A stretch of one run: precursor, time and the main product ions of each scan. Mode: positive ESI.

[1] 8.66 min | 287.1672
m/z,norm. int.
69.070,18
70.065,12
111.119,100
113.061,43
139.148,49
143.119,13
171.105,14
185.118,25
185.131,25
199.024,21
199.061,21
199.091,21
199.133,21
199.170,69
199.940,21
205.093,16
223.111,27
229.024,22
229.118,53
231.120,17
240.932,17
240.949,23
240.971,17
241.030,11
241.056,23
241.091,81
241.105,17
243.097,23
245.119,29
255.137,23
267.131,24
269.129,72
269.205,18
278.104,24
278.700,24
287.168,90

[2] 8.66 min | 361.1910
m/z,norm. int.
70.067,5
129.100,9
155.084,11
189.085,6
189.130,8
197.092,79
214.137,5
227.029,5
243.117,7
247.108,9
254.111,15
254.125,8
255.029,7
255.064,26
263.146,12
266.169,19
269.024,6
269.078,14
269.137,6
271.132,8
273.038,8
273.078,17
284.171,12
284.187,6
287.037,6
293.116,6
314.062,6
315.076,7
315.172,8
320.116,13
324.178,6
327.116,6
343.182,19
344.156,6
352.147,9
361.186,100

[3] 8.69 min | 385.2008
m/z,norm. int.
127.052,5
129.065,5
147.066,15
188.076,4
207.027,4
207.039,10
215.091,7
215.137,9
216.095,5
221.088,16
239.095,10
249.148,13
253.073,10
255.109,6
281.052,100
283.109,6
286.149,4
295.110,12
297.081,15
301.121,33
301.181,5
312.166,10
321.087,5
321.175,10
327.081,5
327.139,6
329.200,10
331.129,5
340.681,9
349.138,11
349.154,5
349.686,5
367.157,8
376.200,12
376.694,4
385.196,8

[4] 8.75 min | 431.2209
m/z,norm. int.
142.065,12
146.067,10
147.069,12
187.093,12
188.070,58
189.089,19
205.099,22
209.065,12
215.146,36
216.135,11
231.095,31
255.070,100
261.014,25
273.084,21
279.035,26
318.125,23
318.145,18
326.963,31
326.998,23
337.155,24
338.070,15
341.017,22
343.015,36
343.031,28
343.111,12
343.124,12
355.060,14
359.211,14
385.189,30
395.138,70
413.111,13
413.141,21
413.215,15
414.196,22
415.034,12
422.194,11

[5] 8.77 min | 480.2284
m/z,norm. int.
129.066,27
129.101,23
145.061,25
159.074,25
173.055,49
186.123,25
189.087,86
199.071,36
200.107,28
216.102,35
244.093,73
252.101,19
255.108,20
270.115,24
288.118,38
299.166,64
299.181,59
315.129,19
326.152,44
327.124,21
344.142,23
344.160,34
354.126,21
354.145,22
371.153,41
372.149,31
399.186,19
414.193,58
416.207,66
418.233,40
428.187,22
444.162,19
453.198,19
457.218,31
458.185,100
471.214,77

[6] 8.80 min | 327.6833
m/z,norm. int.
70.065,39
155.077,43
195.095,54
196.091,28
212.141,40
226.131,60
226.156,41
239.966,35
240.092,96
244.131,39
252.012,35
264.151,38
265.161,28
270.049,75
270.060,39
276.170,80
282.030,40
282.052,100
282.074,48
283.177,48
284.087,42
290.172,46
301.155,54
310.088,37
310.115,48
319.169,53

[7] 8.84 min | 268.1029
m/z,norm. int.
136.062,100
268.102,69

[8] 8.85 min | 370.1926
m/z,norm. int.
70.065,33
110.068,27
129.105,34
141.067,52
142.949,40
159.079,33
241.118,29
276.094,55
282.064,93
282.102,56
291.106,32
306.165,34
306.180,66
306.668,50
310.123,33
320.114,41
324.023,33
334.142,34
339.134,54
348.122,100
361.126,70
368.009,28

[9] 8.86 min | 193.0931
m/z,norm. int.
146.977,20
147.025,100
147.069,10
175.102,22

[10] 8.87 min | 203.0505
m/z,norm. int.
86.992,1
97.101,1
115.120,1
117.070,1
128.047,1
128.947,1
129.004,8
129.031,3
129.069,3
133.068,1
139.116,3
143.090,1
145.124,5
147.017,1
147.082,2
156.953,4
156.970,3
157.035,31
157.093,2
157.116,3
157.156,3
158.114,1
161.100,1
161.977,3
167.069,3
175.035,1
175.050,4
183.052,1
185.118,3
203.054,100

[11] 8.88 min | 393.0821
m/z,norm. int.
70.068,2
127.047,3
141.077,2
145.110,4
149.018,1
166.061,1
173.055,8
173.088,1
196.101,2
231.171,4
242.118,2
255.111,2
256.137,2
269.113,3
286.110,2
291.188,3
299.179,3
306.138,3
309.177,21
316.168,2
317.075,2
317.175,2
317.188,3
321.158,2
321.188,5
326.188,2
329.169,4
335.063,4
339.205,2
357.070,3
357.201,13
357.218,4
375.153,2
375.190,2
375.215,10
393.083,100

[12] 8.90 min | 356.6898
m/z,norm. int.
70.069,23
129.102,28
131.082,17
141.066,18
141.109,18
159.077,65
185.107,18
187.072,57
198.097,17
226.115,31
244.168,24
249.151,49
266.999,29
267.991,21
269.003,100
269.056,22
269.092,25
270.068,26
275.034,37
283.058,20
283.133,31
293.062,28
299.077,18
299.106,20
301.185,35
311.067,66
316.069,35
326.173,37
341.025,71
347.176,23
347.691,26
348.194,19
356.695,32

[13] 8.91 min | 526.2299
m/z,norm. int.
80.947,1
196.880,2
221.104,2
254.831,2
301.178,2
304.829,1
316.775,3
343.174,3
365.120,1
366.132,1
374.727,3
422.773,2
423.667,1
432.249,3
455.192,9
468.195,2
496.790,2
508.253,6
517.224,2
517.709,6
517.725,8
524.549,3
526.230,100

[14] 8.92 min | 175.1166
m/z,norm. int.
60.056,17
87.048,54
89.064,68
128.956,49
133.926,100
158.065,72
158.094,72

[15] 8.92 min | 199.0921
m/z,norm. int.
69.072,24
71.050,4
80.946,3
83.088,4
97.099,4
111.042,72
111.118,100
129.031,4
140.970,2
141.089,5
151.037,2
153.053,5
153.131,5
157.060,8
157.972,6
158.028,4
171.088,3
181.106,4

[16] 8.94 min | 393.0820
m/z,norm. int.
70.069,3
70.081,8
173.054,13
173.097,13
189.079,4
231.171,24
260.165,10
295.145,39
309.167,14
309.187,28
317.177,23
329.183,35
339.199,6
357.205,100
357.246,30
375.224,12

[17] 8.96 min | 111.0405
m/z,norm. int.
55.056,5
69.072,38
69.978,1
83.052,1
83.084,1
83.091,1
90.032,1
91.057,2
93.072,6
111.042,100

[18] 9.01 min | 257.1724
m/z,norm. int.
57.072,16
70.068,13
71.086,12
72.082,37
86.097,22
129.105,29
139.148,19
141.104,36
145.122,94
158.967,11
168.993,11
169.033,30
169.097,100
169.121,12
171.112,21
173.092,72
175.124,11
184.108,14
185.166,26
197.040,11
197.118,11
201.164,20
210.943,15
210.999,13
211.043,10
211.122,12
215.072,39
221.095,20
229.155,18
229.220,17
239.098,33
239.139,16
242.191,35
244.118,11
249.101,10
254.154,12

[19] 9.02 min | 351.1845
m/z,norm. int.
70.065,37
101.074,23
143.083,27
159.078,43
163.071,27
171.114,56
197.127,23
224.104,22
242.112,47
259.063,64
260.123,20
263.118,48
266.132,63
269.034,20
284.121,75
287.159,100
294.179,42
299.131,34
299.153,21
305.028,29
310.150,29
315.665,22
317.148,27
341.154,44

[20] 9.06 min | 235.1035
m/z,norm. int.
84.960,4
95.086,3
123.045,10
133.101,4
135.118,4
142.945,4
143.002,28
143.941,3
144.992,3
146.972,7
146.995,7
147.977,4
158.974,9
159.979,12
160.956,15
161.133,5
161.958,6
161.998,3
163.153,4
165.126,3
175.148,16
176.982,5
177.009,3
177.073,4
177.163,7
179.108,16
188.986,35
189.012,10
189.041,3
189.988,48
191.182,13
193.004,3
193.932,5
217.088,4
217.196,100
219.993,3

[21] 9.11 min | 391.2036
m/z,norm. int.
70.066,8
86.062,8
127.089,6
149.023,97
155.082,8
167.036,16
171.079,10
207.104,8
210.091,6
225.068,14
228.102,6
233.147,10
240.128,7
242.119,17
247.112,100
249.147,31
255.024,5
255.148,7
268.114,6
279.160,13
281.071,5
284.097,6
285.124,15
297.160,6
304.135,13
329.191,15
334.180,92
334.683,12
339.156,5
345.083,8
355.206,8
358.071,20
373.148,8
373.683,10
374.114,11
382.203,18

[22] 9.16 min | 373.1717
m/z,norm. int.
73.048,5
215.139,2
267.001,12
268.001,6
268.998,45
283.047,3
355.076,3
357.070,100

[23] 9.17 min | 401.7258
m/z,norm. int.
70.067,6
129.102,7
171.074,5
183.154,5
187.108,15
217.119,5
229.155,31
244.129,11
249.150,5
256.065,6
267.112,7
268.014,10
272.142,8
281.137,5
327.209,6
329.192,6
333.170,9
336.173,7
338.185,5
357.171,6
359.158,9
360.174,6
366.187,9
384.197,5
392.706,5
392.727,6
401.728,100

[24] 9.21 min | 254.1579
m/z,norm. int.
85.031,11
91.039,5
97.029,13
127.041,13
145.049,72
160.989,2
163.061,80
165.907,20
175.976,10
180.083,5
195.918,9
198.137,5
232.142,11
236.107,6
236.219,3
237.136,28
254.158,100

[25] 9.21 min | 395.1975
m/z,norm. int.
70.068,4
86.063,3
101.073,5
102.078,2
129.067,7
129.098,1
151.080,2
155.084,1
214.132,2
287.154,2
299.138,3
301.187,1
322.165,4
331.172,40
331.669,10
332.133,1
363.161,2
366.681,2
395.199,100

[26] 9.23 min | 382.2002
m/z,norm. int.
70.067,16
80.954,12
84.088,6
129.107,21
173.126,42
173.136,85
281.164,43
329.196,23
346.158,100
349.105,36
364.015,37
373.196,87

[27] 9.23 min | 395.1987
m/z,norm. int.
101.071,9
129.064,3
129.107,4
157.097,2
171.071,3
226.149,2
301.196,3
310.154,5
311.169,2
316.162,2
322.162,2
331.170,45
331.672,9
339.161,2
366.684,3
377.183,1
386.191,1
395.197,100

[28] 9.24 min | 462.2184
m/z,norm. int.
84.081,4
127.041,4
129.099,10
136.081,7
147.069,11
148.062,5
149.054,5
159.087,4
189.082,11
205.084,5
248.133,4
262.013,17
269.119,4
292.039,6
300.115,6
341.019,100
341.054,5
379.981,7
380.169,5
398.156,5
414.188,7
416.155,5
417.134,5
429.070,11
429.093,54
429.131,5
432.099,7
442.184,7
444.169,7
444.186,10
444.228,13
445.104,5
445.123,12
456.545,9
456.874,7
462.217,18

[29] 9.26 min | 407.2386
m/z,norm. int.
72.082,23
127.050,13
145.057,14
155.081,4
157.097,4
163.060,6
171.078,3
171.114,100
173.056,14
187.107,5
215.109,5
226.110,2
226.160,7
238.127,4
244.140,3
244.165,19
254.113,6
266.121,4
272.122,6
272.141,6
283.146,5
286.134,2
301.153,3
301.192,10
311.125,3
311.159,3
321.189,23
321.697,6
323.165,3
372.179,3
388.190,4
396.226,7
397.239,3
398.206,13
400.187,6
407.235,4

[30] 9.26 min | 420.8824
m/z,norm. int.
86.098,29
101.071,100
129.065,89
129.101,36
130.066,60
143.119,63
148.077,19
171.077,55
185.047,14
185.082,21
202.115,15
242.152,33
243.143,65
245.037,61
270.113,69
315.145,19
343.671,49
344.174,39
356.197,59
357.195,30
374.935,20
396.206,52
403.168,47
414.888,32
420.886,32

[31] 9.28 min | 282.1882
m/z,norm. int.
60.065,4
86.095,10
112.086,6
130.082,12
146.005,13
152.025,10
152.038,7
156.076,13
158.973,7
167.083,14
167.116,14
187.145,18
191.090,11
224.058,4
235.990,8
236.022,8
236.080,37
236.118,8
240.996,12
264.053,13
264.094,35
265.165,20
266.008,4
266.021,7
266.049,4
282.191,100

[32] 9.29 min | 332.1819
m/z,norm. int.
72.083,12
110.074,6
120.080,5
132.102,11
143.122,5
155.951,4
164.096,4
169.091,7
169.101,13
169.910,4
173.094,8
185.160,4
187.109,44
194.118,4
198.954,4
199.189,22
201.077,4
203.138,7
215.104,100
215.984,5
227.169,5
227.182,11
233.116,60
240.083,9
244.035,5
256.042,19
256.066,8
272.022,4
285.983,7
286.004,9
286.293,5
291.065,7
296.164,11
300.135,5
314.081,7
314.172,14

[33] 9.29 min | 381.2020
m/z,norm. int.
70.070,12
74.060,24
84.082,6
100.073,6
127.053,10
129.103,10
130.093,21
136.065,7
147.115,30
155.072,15
171.069,8
171.081,12
171.112,24
181.060,8
189.083,13
216.099,5
217.085,14
244.161,100
249.071,10
253.100,15
267.118,15
276.148,20
300.099,5
300.130,21
316.699,11
320.127,17
345.153,43
365.145,12
372.185,9
372.216,12

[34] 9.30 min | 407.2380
m/z,norm. int.
72.082,10
126.090,2
127.049,7
145.055,10
163.061,5
171.071,3
171.112,100
173.056,9
187.103,2
226.155,3
244.163,11
272.120,5
301.141,2
301.189,9
311.131,2
311.169,3
320.123,2
321.184,8
321.206,2
329.145,2
396.238,2
398.206,7
398.711,2
407.237,3

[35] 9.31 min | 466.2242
m/z,norm. int.
129.105,26
189.085,67
260.002,47
268.130,49
286.151,40
295.089,41
295.971,49
295.990,62
373.199,23
382.162,23
382.208,23
391.697,24
393.184,24
395.151,24
396.192,24
397.184,37
402.194,36
402.220,30
407.174,24
410.240,24
417.174,91
417.681,30
424.202,61
424.218,43
424.232,43
424.710,25
425.165,25
427.139,43
432.257,56
433.113,37
439.216,100
448.229,65
449.204,44
454.191,44
455.187,25
457.232,29

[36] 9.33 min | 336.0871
m/z,norm. int.
129.102,23
136.060,14
141.973,18
143.122,13
159.943,34
169.968,73
181.965,32
185.964,49
186.972,19
187.069,12
188.007,30
188.018,39
197.963,100
198.008,12
202.026,25
203.000,28
208.077,13
213.997,16
215.964,16
215.982,31
217.978,26
224.012,23
229.011,13
230.019,13
234.007,22
243.965,45
261.975,18
262.010,52
272.044,18
275.078,25
278.117,18
278.136,13
290.053,70
299.143,15
327.133,16
329.199,41

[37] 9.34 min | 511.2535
m/z,norm. int.
70.065,1
127.084,6
129.100,1
155.081,9
187.106,6
187.121,1
215.105,1
228.100,3
250.110,1
250.121,4
268.119,2
268.146,1
275.071,1
285.119,2
297.143,1
297.167,2
323.077,1
325.153,15
340.983,1
341.084,4
351.154,1
357.178,18
357.203,1
383.182,1
398.163,2
408.066,2
422.208,2
436.166,1
454.234,14
457.162,1
475.207,1
483.213,1
493.232,5
493.251,10
494.256,1
511.250,100

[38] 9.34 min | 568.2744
m/z,norm. int.
70.068,3
127.091,6
155.080,9
171.078,3
189.082,7
229.147,2
231.040,2
244.133,13
250.119,3
268.125,2
268.143,3
286.139,11
325.141,4
343.169,8
396.197,2
406.089,1
407.089,2
414.206,48
415.146,3
422.215,7
493.209,5
493.234,7
493.264,13
511.226,17
511.277,10
550.269,10
568.282,100

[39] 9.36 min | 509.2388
m/z,norm. int.
86.098,77
145.060,26
286.139,34
310.152,38
317.118,39
320.144,45
328.159,27
329.191,57
339.054,49
357.150,27
357.663,35
385.175,44
387.691,43
402.181,52
412.184,71
423.205,35
424.182,26
425.222,32
430.193,89
442.207,42
466.725,32
467.224,67
471.231,27
473.218,28
475.223,47
482.223,100
489.233,39
491.181,67
491.209,49
500.225,37
509.235,96

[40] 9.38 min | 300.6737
m/z,norm. int.
84.077,5
86.096,5
129.101,7
131.021,4
143.119,4
171.110,5
242.036,12
255.063,100
260.136,9
266.993,12
283.196,16
284.176,3
285.035,9
285.055,13
287.034,14

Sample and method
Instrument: TripleTOF 5600
Sample: material: culture medium; run type: medium control; treatment: 1 M NaCl (optimal); method: TripleTOF 5600+ positive, Phenyl-Hexyl nanoLC
Data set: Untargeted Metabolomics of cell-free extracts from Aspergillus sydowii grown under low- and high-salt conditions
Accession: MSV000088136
